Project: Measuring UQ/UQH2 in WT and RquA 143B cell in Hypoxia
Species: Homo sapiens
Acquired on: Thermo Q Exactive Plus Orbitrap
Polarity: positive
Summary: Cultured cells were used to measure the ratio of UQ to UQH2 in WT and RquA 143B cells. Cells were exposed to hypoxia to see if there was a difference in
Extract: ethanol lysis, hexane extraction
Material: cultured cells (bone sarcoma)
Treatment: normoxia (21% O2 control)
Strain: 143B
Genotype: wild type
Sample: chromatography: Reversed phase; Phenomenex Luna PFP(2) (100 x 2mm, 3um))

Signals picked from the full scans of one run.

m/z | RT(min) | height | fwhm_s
789.057 | 2.18 | 5.2e4 | 2
871.554 | 2.18 | 4.3e4 | 25
791.544 | 2.18 | 9.1e4 | 2
705.582 | 2.18 | 7.2e4 | 1
846.526 | 2.18 | 4.5e4 | 8
661.529 | 2.18 | 4.4e4 | 5
781.572 | 2.18 | 9.2e4 | 5
830.561 | 2.18 | 5.8e4 | 3
844.531 | 2.18 | 1.0e5 | 4
781.562 | 2.18 | 8.0e4 | 1
835.642 | 2.18 | 7.9e4 | 1
694.572 | 2.18 | 7.5e4 | 13
605.537 | 2.18 | 7.2e4 | 5
628.536 | 2.18 | 6.6e4 | 5
729.549 | 2.18 | 4.3e4 | 2
886.508 | 2.19 | 6.7e4 | 1
794.064 | 2.19 | 4.7e4 | 2
787.487 | 2.19 | 6.0e4 | 2
615.625 | 2.19 | 5.0e4 | 5
819.611 | 2.19 | 1.0e5 | 43
844.530 | 2.19 | 9.4e4 | 3
664.535 | 2.19 | 5.9e4 | 3
863.642 | 2.19 | 4.9e4 | 1
861.517 | 2.20 | 5.1e4 | 4
805.563 | 2.20 | 5.0e4 | 3
802.684 | 2.20 | 6.1e4 | 38
850.547 | 2.20 | 5.7e4 | 3
783.060 | 2.20 | 4.3e4 | 1
801.621 | 2.20 | 1.0e5 | 1
791.559 | 2.20 | 7.5e4 | 1
816.563 | 2.20 | 7.3e4 | 55
788.057 | 2.20 | 4.5e4 | 3
717.561 | 2.20 | 1.2e5 | 16
828.553 | 2.20 | 5.6e4 | 3
863.658 | 2.20 | 5.5e4 | 1
840.643 | 2.20 | 4.4e4 | 2
750.554 | 2.21 | 8.6e4 | 5
631.622 | 2.21 | 1.2e5 | 2
685.438 | 2.21 | 1.1e5 | 1
601.520 | 2.21 | 8.8e4 | 1
605.548 | 2.21 | 5.7e4 | 2
740.550 | 2.21 | 1.1e5 | 1
801.624 | 2.21 | 1.2e5 | 1
728.554 | 2.22 | 6.2e4 | 1
863.642 | 2.22 | 5.0e4 | 1
647.457 | 2.22 | 1.6e5 | 0
680.485 | 2.22 | 1.1e5 | 1
746.326 | 2.22 | 5.8e4 | 1
665.451 | 2.22 | 5.7e4 | 1
863.505 | 2.23 | 4.5e4 | 1
824.648 | 2.23 | 9.0e4 | 12
705.593 | 2.23 | 7.7e4 | 3
827.695 | 2.23 | 6.3e4 | 35
785.083 | 2.23 | 5.0e4 | 4
614.619 | 2.23 | 1.8e5 | 12
674.460 | 2.23 | 1.6e5 | 3
801.623 | 2.24 | 1.2e5 | 1
791.548 | 2.24 | 9.4e4 | 4
876.555 | 2.24 | 6.5e4 | 5
887.548 | 2.24 | 6.3e4 | 5
760.957 | 2.24 | 6.0e4 | 2
789.055 | 2.24 | 4.9e4 | 3
816.701 | 2.24 | 1.9e5 | 69
765.581 | 2.24 | 6.2e4 | 2
787.487 | 2.24 | 5.9e4 | 1
790.613 | 2.24 | 1.3e5 | 2
705.582 | 2.24 | 7.0e4 | 2
628.538 | 2.24 | 6.1e4 | 18
746.325 | 2.25 | 6.1e4 | 2
826.626 | 2.25 | 4.7e4 | 2
728.541 | 2.25 | 8.0e4 | 5
802.704 | 2.25 | 6.0e4 | 1
789.047 | 2.25 | 4.7e4 | 2
790.633 | 2.25 | 1.1e5 | 1
845.537 | 2.25 | 5.0e4 | 8
760.875 | 2.26 | 1.9e5 | 62
605.550 | 2.26 | 7.1e4 | 1
781.572 | 2.26 | 7.2e4 | 1
886.517 | 2.26 | 6.4e4 | 2
804.554 | 2.27 | 5.2e4 | 3
741.552 | 2.27 | 4.9e4 | 4
750.538 | 2.27 | 7.8e4 | 1
863.641 | 2.27 | 6.3e4 | 2
801.627 | 2.27 | 1.0e5 | 1
798.607 | 2.28 | 1.5e5 | 4
664.443 | 2.28 | 1.0e5 | 1
863.657 | 2.28 | 7.7e4 | 1
728.551 | 2.29 | 7.3e4 | 3
886.522 | 2.29 | 6.9e4 | 5
765.586 | 2.29 | 6.4e4 | 3
828.554 | 2.29 | 6.5e4 | 10
705.593 | 2.29 | 8.5e4 | 5
724.528 | 2.29 | 6.2e4 | 14
799.552 | 2.30 | 6.6e4 | 10
850.547 | 2.30 | 5.7e4 | 15
761.480 | 2.30 | 1.9e5 | 1
750.557 | 2.30 | 8.8e4 | 5
887.543 | 2.30 | 6.0e4 | 2
827.705 | 2.30 | 4.9e4 | 1
787.490 | 2.30 | 7.0e4 | 3
